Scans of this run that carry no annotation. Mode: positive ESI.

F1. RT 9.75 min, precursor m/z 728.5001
[86.0962,13]
[184.0738,162]
[185.0805,19]
[186.1241,17]
[339.2910,59]
[505.3348,19]
[589.5632,19]
[728.4998,999]

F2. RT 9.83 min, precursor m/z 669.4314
[184.0735,96]
[311.2940,31]
[646.4238,81]
[647.4290,36]
[667.4078,111]
[669.4307,999]

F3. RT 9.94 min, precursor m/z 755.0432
[184.0736,999]

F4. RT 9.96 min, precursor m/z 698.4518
[184.0724,121]
[360.2607,21]
[514.4630,34]
[675.4443,34]
[675.9496,29]
[676.4484,30]
[676.9579,17]
[696.6170,25]
[698.4500,999]

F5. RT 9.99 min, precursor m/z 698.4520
[146.9822,22]
[184.0428,26]
[184.0737,309]
[262.2572,31]
[675.4454,63]
[675.9543,38]
[698.4513,999]

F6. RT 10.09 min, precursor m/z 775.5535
[117.0911,120]
[157.1029,72]
[184.0738,999]
[185.0778,56]
[341.3046,89]
[389.2537,107]
[447.2981,74]
[505.3362,173]
[591.5372,274]
[592.5410,95]
[621.4164,60]
[631.5667,330]
[632.5729,135]
[737.5045,53]

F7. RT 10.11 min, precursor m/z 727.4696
[184.0739,111]
[338.2794,23]
[339.2880,124]
[587.5456,26]
[589.5355,27]
[704.4691,72]
[704.9662,33]
[705.4874,24]
[727.4719,999]

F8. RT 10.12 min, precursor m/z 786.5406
[184.0735,999]
[185.0766,53]
[786.5410,851]

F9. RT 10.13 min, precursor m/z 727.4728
[87.0460,23]
[184.0730,69]
[339.2902,106]
[390.2798,16]
[475.2924,19]
[541.4778,16]
[589.5562,15]
[649.4089,16]
[704.4751,29]
[704.9700,18]
[705.4825,19]
[724.5518,18]
[725.4933,15]
[727.4744,999]

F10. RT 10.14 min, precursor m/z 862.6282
[184.0728,999]
[185.0741,65]
[207.9955,51]
[264.2685,463]
[265.2723,85]
[282.2800,102]
[284.0014,52]
[369.3362,61]
[520.5074,294]
[521.5099,86]
[651.5385,73]
[679.5634,212]
[680.5744,114]
[862.6366,103]

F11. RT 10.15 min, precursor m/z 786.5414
[184.0737,999]
[185.0772,52]
[786.5392,971]

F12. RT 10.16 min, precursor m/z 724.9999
[265.2558,228]
[339.2849,999]
[540.4762,371]
[591.3628,217]
[664.4641,280]
[704.4667,504]
[704.9680,273]
[705.4672,197]

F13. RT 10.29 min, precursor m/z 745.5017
[87.0459,92]
[115.0770,53]
[184.0718,907]
[247.2451,54]
[267.2688,56]
[308.2969,53]
[339.2954,58]
[341.3053,50]
[359.2013,54]
[417.2475,80]
[475.2914,75]
[605.5488,999]
[606.5536,334]
[607.5598,83]

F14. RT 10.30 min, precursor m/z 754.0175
[184.0741,999]
[707.4609,123]
[733.4905,227]
[733.9868,208]

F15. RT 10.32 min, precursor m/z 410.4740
[184.0731,196]
[187.2300,41]
[264.2669,145]
[410.4738,999]

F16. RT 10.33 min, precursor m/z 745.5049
[87.0454,48]
[184.0725,999]
[265.2495,57]
[308.2973,44]
[339.2876,50]
[591.3753,55]
[605.5531,699]
[606.5549,294]
[607.5541,51]
[649.4063,41]

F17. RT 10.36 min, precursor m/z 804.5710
[115.0747,111]
[117.0898,151]
[175.1324,85]
[184.0737,999]
[233.1764,83]
[389.2511,210]
[447.2967,240]
[505.3354,240]
[561.3638,101]
[563.3699,161]
[621.4197,192]
[679.4635,199]
[737.5046,85]
[738.5001,123]

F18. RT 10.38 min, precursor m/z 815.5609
[184.0736,999]
[185.0777,57]
[815.5607,770]

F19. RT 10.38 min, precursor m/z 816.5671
[184.0735,999]
[185.0766,56]
[814.5529,53]
[815.0486,42]
[816.5648,228]

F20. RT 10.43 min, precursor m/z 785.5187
[146.9815,60]
[184.0733,819]
[185.0760,59]
[599.5032,53]
[603.5438,33]
[723.4885,45]
[763.0098,36]
[782.5629,75]
[783.5746,51]
[785.5139,999]

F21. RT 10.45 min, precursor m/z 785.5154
[146.9794,29]
[184.0356,24]
[184.0731,591]
[185.0758,48]
[599.5018,31]
[762.5092,37]
[763.0153,24]
[782.5731,38]
[783.5773,29]
[785.5134,999]

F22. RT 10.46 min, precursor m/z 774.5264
[87.0450,136]
[184.0734,999]
[185.0748,60]
[200.1208,56]
[341.1932,62]
[417.2431,90]
[475.2864,63]
[533.3257,65]
[589.5601,58]
[591.3752,76]
[631.5662,204]
[632.5706,121]
[633.5845,87]
[649.4163,82]

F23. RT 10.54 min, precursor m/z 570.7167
[570.0425,109]
[570.3289,47]
[570.7196,836]
[571.0551,999]

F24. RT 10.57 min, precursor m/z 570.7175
[570.7191,999]
[571.0551,706]

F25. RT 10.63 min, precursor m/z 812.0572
[87.0456,53]
[184.0727,999]
[185.0740,40]
[417.2457,45]
[791.5292,55]
[792.0317,41]

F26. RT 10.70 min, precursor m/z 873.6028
[117.0937,18]
[184.0732,400]
[185.0727,22]
[447.2913,24]
[505.3387,25]
[575.5057,38]
[599.5055,23]
[870.6972,34]
[871.7048,39]
[873.6036,999]

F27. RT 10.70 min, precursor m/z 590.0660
[587.5536,186]
[588.5600,59]
[590.0650,999]

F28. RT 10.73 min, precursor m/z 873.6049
[184.0736,186]
[186.1243,9]
[190.9043,17]
[389.2557,21]
[505.3364,13]
[563.3665,14]
[575.5099,20]
[599.5045,14]
[621.4179,18]
[679.4646,9]
[737.4963,10]
[853.5897,10]
[870.6962,13]
[873.6017,999]

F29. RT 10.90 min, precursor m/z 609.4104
[607.5227,148]
[609.4108,999]

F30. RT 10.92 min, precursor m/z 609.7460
[310.3112,45]
[607.4106,37]
[607.5284,43]
[609.7484,999]

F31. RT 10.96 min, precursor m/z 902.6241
[157.1043,14]
[175.1345,18]
[186.1236,16]
[215.1548,12]
[233.1798,11]
[447.2903,16]
[505.3295,15]
[563.3753,20]
[601.5237,12]
[621.4327,13]
[679.4633,13]
[737.4982,12]
[873.0702,11]
[902.6238,999]

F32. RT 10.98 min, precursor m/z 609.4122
[117.0918,12]
[157.1193,14]
[389.2545,14]
[438.2904,14]
[563.3737,14]
[609.4131,999]

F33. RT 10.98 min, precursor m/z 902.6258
[157.1215,9]
[186.1214,15]
[215.1438,10]
[389.2628,19]
[447.2932,13]
[505.3358,14]
[563.3779,14]
[621.4132,10]
[680.4723,11]
[737.5009,11]
[795.5451,10]
[796.5464,10]
[900.6519,11]
[902.6229,999]

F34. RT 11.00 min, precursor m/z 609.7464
[313.1991,19]
[438.2844,15]
[447.2897,15]
[466.2983,14]
[505.3327,18]
[609.7462,999]

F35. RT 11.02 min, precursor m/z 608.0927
[215.1420,893]
[371.2380,770]
[438.2968,999]
[505.3414,811]
[605.4376,729]

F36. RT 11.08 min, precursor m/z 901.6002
[87.0427,26]
[447.3036,11]
[475.2887,12]
[533.3314,32]
[591.3695,19]
[649.4199,13]
[707.4576,12]
[765.4991,11]
[879.0965,10]
[881.5864,12]
[899.1365,18]
[899.6172,19]
[901.5992,999]

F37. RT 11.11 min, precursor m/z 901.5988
[101.0970,11]
[157.1231,12]
[417.2495,16]
[475.2831,16]
[533.3276,27]
[591.3727,15]
[592.3804,14]
[649.4136,19]
[707.4506,20]
[823.5427,15]
[881.5912,12]
[899.1224,24]
[899.6381,19]
[901.5981,999]

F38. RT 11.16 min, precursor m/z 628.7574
[284.1314,14]
[331.2113,14]
[447.2985,21]
[505.3393,14]
[621.4206,21]
[628.7607,999]

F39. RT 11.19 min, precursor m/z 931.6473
[157.1274,15]
[186.1234,15]
[563.3744,25]
[737.4985,13]
[902.6073,16]
[931.6438,999]

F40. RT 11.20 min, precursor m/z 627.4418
[117.0917,149]
[233.1754,90]
[313.1998,134]
[351.2384,91]
[389.2569,181]
[409.2610,149]
[448.2918,88]
[563.3839,100]
[621.4103,90]
[624.0340,999]
[624.3829,350]
[625.0322,91]
[625.2998,133]
[625.3859,128]

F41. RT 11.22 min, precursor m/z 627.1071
[331.2136,111]
[389.2529,121]
[447.2919,166]
[467.3079,135]
[467.8099,124]
[505.3361,154]
[542.0151,207]
[621.4312,170]
[623.0377,140]
[624.0340,999]
[624.3870,236]
[625.0411,171]
[625.3067,141]
[625.3873,163]

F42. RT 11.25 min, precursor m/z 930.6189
[87.0470,27]
[117.0904,45]
[447.3016,31]
[505.3357,37]
[591.3759,26]
[649.4109,24]
[679.4648,28]
[844.0679,25]
[930.6175,999]

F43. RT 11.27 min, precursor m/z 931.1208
[87.0433,14]
[117.0906,16]
[215.1462,14]
[417.2433,17]
[591.3751,21]
[621.4217,21]
[649.4186,13]
[707.4567,16]
[737.5113,17]
[908.1121,21]
[928.1389,19]
[928.6417,18]
[929.1552,21]
[931.1212,999]

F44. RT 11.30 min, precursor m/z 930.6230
[99.0807,15]
[200.1224,16]
[319.2109,12]
[417.2454,15]
[533.3285,18]
[591.3749,20]
[592.3767,12]
[649.4233,17]
[707.4589,25]
[765.5136,12]
[823.5453,20]
[928.1425,13]
[928.6329,15]
[930.6198,999]

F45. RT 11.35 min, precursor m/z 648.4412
[647.3696,32]
[647.4321,209]
[647.7670,194]
[648.1102,954]
[648.4435,999]
[648.7768,655]

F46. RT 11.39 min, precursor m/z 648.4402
[380.2486,18]
[409.2667,20]
[409.7747,18]
[447.2943,14]
[496.3299,35]
[560.4986,17]
[648.4423,999]

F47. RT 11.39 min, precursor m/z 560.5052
[559.3820,50]
[559.5168,168]
[560.3961,40]
[560.5006,999]

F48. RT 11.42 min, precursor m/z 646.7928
[117.0925,787]
[380.2490,561]
[389.2479,737]
[409.2627,613]
[438.7889,999]
[447.2979,860]
[496.3290,715]
[505.3337,685]
[643.5139,554]

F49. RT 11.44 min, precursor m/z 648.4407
[380.2448,6]
[389.2508,10]
[447.2928,8]
[475.2922,6]
[496.8437,6]
[505.3107,6]
[525.8544,7]
[563.3762,7]
[621.4240,7]
[632.1092,8]
[632.4277,18]
[632.7654,11]
[646.9361,6]
[648.4410,999]

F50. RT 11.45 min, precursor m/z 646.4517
[186.1193,772]
[371.2426,588]
[380.2387,619]
[389.2517,944]
[438.2829,754]
[447.2819,870]
[467.3065,907]
[496.3351,619]
[505.3334,821]
[563.3704,638]
[621.4197,999]
[632.0915,956]
[632.4222,864]
[632.7602,815]

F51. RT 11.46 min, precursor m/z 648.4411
[313.2004,8]
[380.2469,8]
[409.2697,12]
[438.2834,12]
[438.7892,8]
[447.2970,12]
[467.3105,8]
[505.3343,12]
[539.3568,7]
[621.4078,7]
[632.0885,16]
[632.4245,10]
[632.7554,11]
[648.4418,999]

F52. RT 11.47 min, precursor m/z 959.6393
[117.0914,19]
[475.2853,26]
[649.4163,31]
[707.4566,28]
[765.4996,20]
[823.5382,23]
[824.5478,26]
[959.6417,999]

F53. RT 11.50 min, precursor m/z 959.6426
[157.1203,16]
[200.1185,22]
[533.3317,18]
[591.3789,17]
[649.4408,19]
[650.4453,16]
[765.4881,24]
[937.1379,15]
[957.6571,25]
[959.6403,999]

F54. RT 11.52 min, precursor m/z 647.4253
[351.2243,27]
[409.2737,46]
[447.2938,32]
[467.3036,31]
[475.2889,38]
[496.3285,26]
[505.3390,28]
[632.0892,42]
[632.4210,42]
[632.7755,22]
[645.6725,21]
[647.4230,999]

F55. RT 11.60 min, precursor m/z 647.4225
[647.4286,999]
[647.7555,920]

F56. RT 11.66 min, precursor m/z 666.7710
[365.2194,24]
[438.2898,41]
[467.2886,36]
[510.3230,26]
[539.3522,43]
[651.4363,119]
[651.7678,27]
[652.0966,30]
[663.4842,24]
[664.4780,25]
[666.7702,999]

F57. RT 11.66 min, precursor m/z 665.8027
[135.0023,536]
[351.2198,566]
[394.2361,596]
[409.2721,584]
[417.2453,662]
[447.2953,632]
[467.3123,493]
[505.3400,572]
[591.3707,656]
[651.4370,481]
[651.7725,999]
[652.1001,692]
[663.4592,632]

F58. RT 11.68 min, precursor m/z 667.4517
[87.0451,10]
[409.7758,10]
[423.2663,8]
[475.2890,9]
[481.3113,8]
[496.3311,11]
[505.3306,14]
[510.5645,12]
[554.8760,9]
[563.3767,8]
[651.4352,13]
[651.7789,23]
[652.1055,18]
[667.4529,999]

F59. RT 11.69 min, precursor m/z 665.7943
[117.0905,617]
[135.0062,454]
[215.1446,497]
[389.2523,502]
[409.2677,650]
[438.2891,526]
[447.2922,598]
[467.3146,808]
[510.3253,421]
[510.5577,492]
[563.3901,746]
[651.4407,999]
[651.7687,803]
[652.1055,937]

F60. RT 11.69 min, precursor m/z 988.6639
[117.0899,25]
[533.3327,26]
[649.4162,27]
[986.6882,35]
[988.6627,999]

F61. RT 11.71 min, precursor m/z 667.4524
[389.2406,9]
[409.2684,11]
[438.3013,8]
[447.2890,16]
[452.2824,8]
[475.2846,8]
[505.3340,9]
[525.3362,9]
[591.3751,12]
[651.4332,17]
[651.7757,21]
[652.1033,18]
[652.4455,10]
[667.4514,999]

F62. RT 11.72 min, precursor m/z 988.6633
[184.0756,32]
[200.1231,30]
[591.3643,32]
[707.4550,28]
[765.5087,34]
[986.6910,27]
[988.6578,999]

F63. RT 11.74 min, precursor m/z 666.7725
[311.2975,22]
[331.2059,24]
[380.2510,23]
[389.2490,23]
[409.2632,24]
[417.2430,28]
[438.2912,24]
[447.2921,42]
[525.3510,43]
[563.3835,24]
[651.4296,45]
[651.7709,48]
[652.1088,35]
[666.7715,999]

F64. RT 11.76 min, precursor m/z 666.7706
[313.1971,55]
[389.2494,74]
[409.2708,44]
[423.2626,44]
[438.2829,49]
[447.2899,74]
[467.3025,74]
[496.3245,42]
[496.8400,41]
[525.3467,45]
[651.4325,42]
[651.7613,48]
[652.1102,69]
[666.7701,999]

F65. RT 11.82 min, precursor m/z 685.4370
[685.4369,999]

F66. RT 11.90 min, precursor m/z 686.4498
[452.2792,15]
[563.3835,14]
[670.7916,29]
[671.1195,35]
[671.4630,24]
[683.4372,39]
[684.4463,23]
[686.4509,999]

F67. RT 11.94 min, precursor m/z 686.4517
[409.2718,13]
[417.2453,15]
[423.2606,13]
[452.2805,13]
[481.3089,14]
[510.3215,18]
[510.8175,15]
[670.7836,30]
[671.1240,40]
[671.4488,37]
[683.3697,14]
[683.4572,21]
[684.4467,14]
[686.4528,999]

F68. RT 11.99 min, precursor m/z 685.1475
[409.2662,301]
[475.2906,240]
[496.3168,281]
[533.3351,169]
[559.5146,218]
[615.4963,999]
[616.5035,556]
[670.7797,292]
[671.1265,439]
[671.4504,316]
[671.8001,197]
[679.4669,208]
[683.1807,169]
[683.4372,275]

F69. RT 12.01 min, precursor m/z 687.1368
[135.0015,10]
[351.2306,9]
[423.2629,8]
[438.2899,17]
[505.3415,8]
[525.3522,11]
[533.3226,8]
[559.5150,9]
[563.3725,8]
[616.5059,20]
[671.1184,15]
[671.4591,9]
[685.4352,105]
[687.1351,999]

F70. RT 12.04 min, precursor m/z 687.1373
[117.0906,7]
[186.1229,7]
[389.2484,8]
[438.2888,13]
[438.7953,7]
[447.2894,8]
[467.3094,8]
[475.2920,6]
[496.3224,7]
[525.3462,7]
[671.1130,10]
[684.4716,7]
[685.4373,82]
[687.1367,999]

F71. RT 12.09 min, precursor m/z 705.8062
[641.5133,53]
[686.7961,251]
[687.1398,207]
[687.4699,126]
[690.1268,46]
[690.4597,65]
[705.8022,999]

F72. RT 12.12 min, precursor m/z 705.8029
[591.3831,29]
[641.5120,58]
[686.8030,77]
[687.1381,159]
[687.4764,43]
[687.8091,46]
[690.1352,43]
[690.4686,34]
[690.7910,36]
[705.8013,999]

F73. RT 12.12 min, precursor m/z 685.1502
[117.0891,165]
[389.2564,125]
[438.2644,124]
[438.2925,156]
[438.7962,140]
[525.3604,185]
[563.3782,127]
[615.4960,999]
[616.5019,443]
[670.7817,122]
[683.3918,136]
[683.4340,196]

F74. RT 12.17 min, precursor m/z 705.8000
[365.2227,25]
[452.2824,27]
[591.3790,20]
[641.4636,22]
[641.5145,70]
[642.5236,48]
[686.1146,19]
[686.8006,19]
[687.4708,22]
[690.1259,55]
[690.4667,67]
[690.8049,59]
[691.1273,24]
[705.7997,999]

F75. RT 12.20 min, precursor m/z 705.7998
[205.1006,18]
[452.7914,17]
[481.3081,20]
[641.5154,17]
[687.1379,32]
[690.1315,64]
[690.4586,54]
[690.7971,28]
[691.4619,21]
[705.8008,999]

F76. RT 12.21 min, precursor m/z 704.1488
[591.3724,278]
[690.1190,645]
[690.4625,999]
[690.8038,247]

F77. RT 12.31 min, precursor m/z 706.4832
[134.9992,12]
[447.2795,12]
[467.8065,12]
[563.3821,16]
[690.4644,15]
[691.1307,12]
[706.4831,999]

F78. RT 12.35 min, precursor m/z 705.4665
[135.0020,100]
[381.2516,91]
[438.2924,135]
[690.4642,106]
[705.4617,999]

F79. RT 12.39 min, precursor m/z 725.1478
[135.0011,83]
[685.4335,173]
[686.4360,60]
[706.1472,158]
[706.4850,160]
[706.8145,81]
[707.1403,51]
[709.8056,56]
[710.1497,51]
[725.1469,999]

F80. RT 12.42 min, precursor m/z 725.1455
[685.4329,130]
[686.4327,79]
[706.1469,103]
[706.4796,99]
[706.8207,52]
[707.1479,40]
[709.4744,84]
[709.8092,100]
[721.4937,37]
[725.1478,999]

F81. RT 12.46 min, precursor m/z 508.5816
[176.0672,75]
[508.5823,999]

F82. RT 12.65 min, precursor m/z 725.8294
[135.0007,35]
[685.4329,71]
[686.4503,28]
[725.8329,999]

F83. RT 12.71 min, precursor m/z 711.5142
[643.5284,999]
[644.5292,376]
[645.5359,101]

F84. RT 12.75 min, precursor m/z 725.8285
[135.0048,12]
[467.3147,16]
[621.4128,20]
[685.4367,49]
[686.4358,12]
[705.4604,11]
[723.4866,13]
[725.8300,999]

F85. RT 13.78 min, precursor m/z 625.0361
[540.0057,102]
[622.0291,999]
[623.0320,174]

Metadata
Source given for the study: food metagenome
Acquired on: maXis
Method: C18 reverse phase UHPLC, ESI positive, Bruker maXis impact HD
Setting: solid material, frozen
Material: Beef_steaks_and_meat_raw
Extract: ethanol-water (19:1)
Title: GFOP - Food - Beverage - Data set 1
MassIVE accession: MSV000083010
